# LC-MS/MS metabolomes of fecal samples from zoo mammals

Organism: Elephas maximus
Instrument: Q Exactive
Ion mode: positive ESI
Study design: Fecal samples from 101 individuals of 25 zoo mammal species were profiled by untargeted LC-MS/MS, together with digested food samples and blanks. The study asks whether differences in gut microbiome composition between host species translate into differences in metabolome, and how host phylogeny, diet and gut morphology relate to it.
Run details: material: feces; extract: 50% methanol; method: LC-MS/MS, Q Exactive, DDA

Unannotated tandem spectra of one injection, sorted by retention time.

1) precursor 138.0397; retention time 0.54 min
LARGE:
56.9651, 84.9597, 115.0239, 133.0345
MEDIUM:
90.9477, 97.9913, 100.0243, 102.9701, 103.0239, 128.9508

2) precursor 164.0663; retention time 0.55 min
LARGE:
100.0242, 135.0318, 153.0424
MEDIUM:
82.0137, 105.0216, 118.0349, 123.0318, 136.0352
SMALL:
133.0162

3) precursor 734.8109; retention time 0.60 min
LARGE:
80.9478, 96.9217, 112.8957, 114.8931, 256.8205
MEDIUM:
82.9449, 98.9189, 196.8646, 198.8622, 222.8677, 254.8232, 258.8177, 288.7683, 318.8033

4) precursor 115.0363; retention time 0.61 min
LARGE:
115.0364
MEDIUM:
54.0326, 58.0655, 87.0916

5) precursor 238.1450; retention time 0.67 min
LARGE:
177.9922
MEDIUM:
90.9477, 107.9505, 131.9505, 133.9661, 145.9661, 149.9608, 151.9768, 163.9766, 164.9847, 165.9927, 179.9714, 195.0025, 208.0032

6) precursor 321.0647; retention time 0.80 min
LARGE:
228.9805, 229.0181, 246.9825
MEDIUM:
199.0080, 211.0079, 223.0118, 241.0231
SMALL:
149.0122, 228.0223

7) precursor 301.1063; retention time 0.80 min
LARGE:
203.0000, 209.0600, 221.0109
MEDIUM:
84.0809, 89.0328, 119.8522, 221.0873, 227.0225, 265.1152, 301.1064
SMALL:
101.9197

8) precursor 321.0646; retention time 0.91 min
LARGE:
229.0184
MEDIUM:
199.0075, 211.0077, 222.0128, 223.0118, 228.0228, 228.9768, 241.0215, 246.9793
SMALL:
221.0108

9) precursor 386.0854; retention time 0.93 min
LARGE:
155.9866, 163.9766, 189.9920, 208.0026, 238.0134, 252.0288
MEDIUM:
125.9610, 145.9661, 151.9763, 177.9921, 204.0077, 220.0025, 221.0104, 287.0370

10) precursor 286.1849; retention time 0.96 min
LARGE:
164.9845, 244.9507
MEDIUM:
196.9297, 207.0708, 211.0557, 214.9403, 229.0190, 255.0333, 265.0867, 269.0270
SMALL:
188.9242, 256.0352

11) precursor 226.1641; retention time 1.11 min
LARGE:
184.9477
MEDIUM:
152.9866, 164.9845, 166.9369, 197.0129, 209.0127, 223.0757
SMALL:
126.0544, 165.0362, 166.0585, 168.8038, 207.0540, 208.0588

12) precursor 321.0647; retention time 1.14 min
LARGE:
228.9726, 229.0184, 246.9790
MEDIUM:
149.0118, 199.0078, 211.0078

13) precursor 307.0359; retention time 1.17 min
LARGE:
209.0599
MEDIUM:
173.0390, 214.9626, 214.9906, 232.9734
SMALL:
135.0230, 232.9984

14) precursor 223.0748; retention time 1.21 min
LARGE:
149.0122, 149.0388, 182.9505, 223.0754
MEDIUM:
123.0231, 131.0014, 135.0232, 137.0388, 153.0338, 164.9845, 167.0226, 167.0495
SMALL:
177.0070, 205.0387

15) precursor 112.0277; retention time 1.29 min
LARGE:
84.0149, 93.0202
MEDIUM:
56.9651, 75.0097, 90.0149

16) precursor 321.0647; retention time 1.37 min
LARGE:
229.0184, 246.9787
MEDIUM:
199.0084, 211.0075, 228.9687
SMALL:
221.0115

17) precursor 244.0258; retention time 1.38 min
LARGE:
221.0105
MEDIUM:
164.9845, 202.9999
SMALL:
214.9396

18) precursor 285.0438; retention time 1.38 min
LARGE:
221.0105, 229.0186, 255.0340, 265.0857, 285.0444
MEDIUM:
164.9846, 209.0593, 211.0080, 211.0555, 235.0761, 239.0208, 244.9501, 247.0750, 267.0323

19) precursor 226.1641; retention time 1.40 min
LARGE:
184.9476, 223.0754
MEDIUM:
70.0275, 81.9255, 87.0346, 88.8751, 140.0341, 150.1138, 164.9847, 170.9975, 197.0125, 202.9589, 207.0539
SMALL:
59.9618

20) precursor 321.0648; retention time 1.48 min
LARGE:
229.0183, 246.9787
MEDIUM:
199.0079, 211.0072, 228.0231, 228.9672

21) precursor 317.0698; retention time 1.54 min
LARGE:
219.0539, 237.0643, 243.0338, 317.0706
MEDIUM:
163.0277, 168.9970, 187.0081, 213.0233, 242.0375

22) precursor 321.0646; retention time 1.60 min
LARGE:
229.0183, 246.9791
MEDIUM:
199.0082, 211.0082, 228.9677, 247.0770

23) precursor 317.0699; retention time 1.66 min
LARGE:
219.0539, 237.0642, 243.0342, 317.0708
MEDIUM:
149.0123, 163.0280, 168.9980, 187.0081, 199.0079, 213.0233, 225.0238, 229.0182, 269.0499

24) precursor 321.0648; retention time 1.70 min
LARGE:
229.0183, 246.9794
MEDIUM:
173.0392, 199.0080, 211.0077, 228.9674

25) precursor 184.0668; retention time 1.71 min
LARGE:
113.9637, 119.0359
MEDIUM:
57.0338, 72.9371, 90.9478, 110.0305, 127.0221, 128.0411, 131.9742, 141.9586, 147.0490, 159.9691, 161.0287, 166.0491

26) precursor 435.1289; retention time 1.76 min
LARGE:
219.0538, 237.0644, 255.0304
MEDIUM:
273.0411, 399.1549
SMALL:
260.0801

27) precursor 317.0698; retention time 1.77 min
LARGE:
243.0342, 317.0708
MEDIUM:
187.0077, 219.0538, 225.0239, 237.0644, 242.0379, 269.0494
SMALL:
163.0279, 213.0230, 235.0268

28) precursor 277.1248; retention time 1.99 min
LARGE:
277.1255
MEDIUM:
164.9844, 191.0001, 235.0260, 235.1694
SMALL:
129.9994, 203.0000, 220.9064, 234.0192, 259.0749

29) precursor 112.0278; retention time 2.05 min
LARGE:
84.0150, 93.0203
MEDIUM:
56.9651, 75.0097, 90.0150, 99.0203

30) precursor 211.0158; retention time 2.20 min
LARGE:
146.9738, 169.9898
MEDIUM:
111.9845, 113.9636, 135.0231, 136.0265, 164.9844, 174.0423, 188.0005
SMALL:
110.0599

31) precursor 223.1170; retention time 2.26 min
LARGE:
149.0121, 205.0973
MEDIUM:
113.9632, 131.0017, 139.9238, 141.9208, 141.9584, 146.0602, 155.9744, 159.9316, 159.9688, 167.0224, 178.0859, 182.9503

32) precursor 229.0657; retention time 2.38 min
LARGE:
154.9816, 164.9845, 188.0003, 199.0078, 209.0598
MEDIUM:
113.9637, 131.9741, 135.0231, 155.0296, 172.9923, 173.0393, 180.9973, 205.9874, 211.0078

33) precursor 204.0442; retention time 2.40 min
LARGE:
145.0075, 163.0179, 181.0286
MEDIUM:
121.9578, 126.0438, 151.0180

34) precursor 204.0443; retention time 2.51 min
LARGE:
145.0075, 163.0179, 181.0285
MEDIUM:
100.0392, 121.9579, 151.0182, 186.1122, 186.1486
SMALL:
86.0963, 133.0076, 168.1384

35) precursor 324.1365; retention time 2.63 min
LARGE:
106.0651, 151.0866, 160.0423, 174.0582, 175.0867, 189.0688, 279.1158, 306.1319, 307.1103
MEDIUM:
84.0808, 147.0915, 191.0839, 209.0592, 261.1057

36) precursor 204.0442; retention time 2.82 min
LARGE:
145.0075, 163.0179, 181.0285
MEDIUM:
121.9578, 151.0181
SMALL:
133.0076

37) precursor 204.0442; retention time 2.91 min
LARGE:
145.0076, 163.0179, 181.0286
MEDIUM:
121.9578, 151.0180, 162.0549
SMALL:
139.9820

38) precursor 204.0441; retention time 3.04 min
LARGE:
145.0075, 163.0179, 181.0286
MEDIUM:
121.9578, 151.0183
SMALL:
133.0074, 139.9821

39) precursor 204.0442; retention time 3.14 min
LARGE:
145.0076, 163.0179, 181.0285
MEDIUM:
121.9578, 133.0075, 139.9820, 151.0182

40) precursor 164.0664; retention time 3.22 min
LARGE:
100.0242, 118.0348
MEDIUM:
82.0137, 105.0335, 115.0865, 121.9578, 123.0400, 123.9547, 149.0121, 164.0698
SMALL:
136.0754, 141.0506

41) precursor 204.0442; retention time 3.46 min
LARGE:
163.0179, 181.0285
MEDIUM:
72.0808, 121.9578, 145.0074, 151.0181, 175.1461
SMALL:
133.0075, 139.9819

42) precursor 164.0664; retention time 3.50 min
LARGE:
100.0242, 118.0348
MEDIUM:
82.0137, 105.0335, 115.0866, 121.9578, 123.0400, 123.9548, 149.0121
SMALL:
131.0015, 141.0505, 147.0439

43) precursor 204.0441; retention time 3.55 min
LARGE:
163.0179, 181.0285
MEDIUM:
121.9578, 139.9820, 145.0075, 151.0180, 192.0597
SMALL:
133.0076

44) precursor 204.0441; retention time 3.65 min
LARGE:
145.0075, 163.0179, 181.0286
MEDIUM:
121.9577, 151.0180
SMALL:
133.0076, 139.9818

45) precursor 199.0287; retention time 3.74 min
LARGE:
106.9919, 125.0025, 158.0029, 176.0133
MEDIUM:
74.0964, 97.0076, 115.9641
SMALL:
100.0755, 130.0080

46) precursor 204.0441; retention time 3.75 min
LARGE:
145.0075, 163.0179, 181.0286
MEDIUM:
121.9578, 139.9820, 151.0181

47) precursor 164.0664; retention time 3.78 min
LARGE:
100.0242, 118.0348
MEDIUM:
82.0137, 105.0335, 115.0866, 121.9578, 123.0401, 123.9549, 149.0122
SMALL:
141.0507

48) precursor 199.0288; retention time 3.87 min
LARGE:
106.9919, 125.0025, 158.0029
MEDIUM:
74.0965, 97.0076, 115.9641, 148.0184, 176.0134
SMALL:
128.9509, 130.0082

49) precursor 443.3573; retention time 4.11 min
LARGE:
215.1752, 426.3318
MEDIUM:
100.1120, 214.1911, 348.2530, 383.3260, 400.3530, 408.3214
SMALL:
86.0964, 263.1640, 329.2791

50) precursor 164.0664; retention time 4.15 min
LARGE:
100.0242, 118.0348
MEDIUM:
82.0137, 105.0334, 115.0866, 121.9579, 123.0401, 123.9548, 149.0122
SMALL:
141.0506

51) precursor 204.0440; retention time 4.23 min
LARGE:
145.0076, 163.0179, 181.0285
MEDIUM:
121.9578, 139.9818, 151.0181
SMALL:
133.0076, 139.9698, 192.1159

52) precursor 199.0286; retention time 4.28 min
LARGE:
106.9919, 125.0025, 158.0028, 176.0133
MEDIUM:
74.0964, 97.0075, 115.9641, 130.0080, 148.0185
SMALL:
128.9506

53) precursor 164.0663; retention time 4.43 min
LARGE:
100.0243, 118.0348
MEDIUM:
82.0137, 105.0334, 115.0866, 121.9578, 123.0401, 149.0121
SMALL:
123.9548, 132.0493, 141.0504

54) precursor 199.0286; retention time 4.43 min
LARGE:
106.9919, 125.0024, 158.0028, 176.0134
MEDIUM:
74.0964, 97.0074, 115.9640, 130.0080, 148.0184
SMALL:
128.9505

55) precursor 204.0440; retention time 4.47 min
LARGE:
145.0074, 163.0178, 181.0285
MEDIUM:
121.9577, 151.0181
SMALL:
133.0075, 139.9689, 139.9818, 162.0307

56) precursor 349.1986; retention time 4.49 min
LARGE:
257.1897, 285.1841, 303.1949, 349.1979
MEDIUM:
109.1014, 239.1786, 331.1873
SMALL:
97.0650

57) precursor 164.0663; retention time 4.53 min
LARGE:
100.0242, 118.0348
MEDIUM:
82.0137, 105.0334, 115.0866, 121.9578, 123.0402, 123.9547, 141.0506, 149.0121
SMALL:
131.0015

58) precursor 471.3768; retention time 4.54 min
LARGE:
215.1751, 454.3632, 471.3791
MEDIUM:
214.1910, 376.2842, 411.3571, 428.3842, 436.3519
SMALL:
86.0982, 100.1140, 291.1945, 357.3106, 408.3568

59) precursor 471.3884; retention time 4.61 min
LARGE:
214.1911, 454.3630
MEDIUM:
100.1120, 215.1752, 376.2821, 411.3589, 428.3833, 436.3529
SMALL:
183.1484, 357.3080

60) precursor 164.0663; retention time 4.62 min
LARGE:
100.0243, 118.0348
MEDIUM:
82.0137, 105.0334, 115.0865, 121.9578, 123.0402, 123.9549, 141.0506, 149.0122
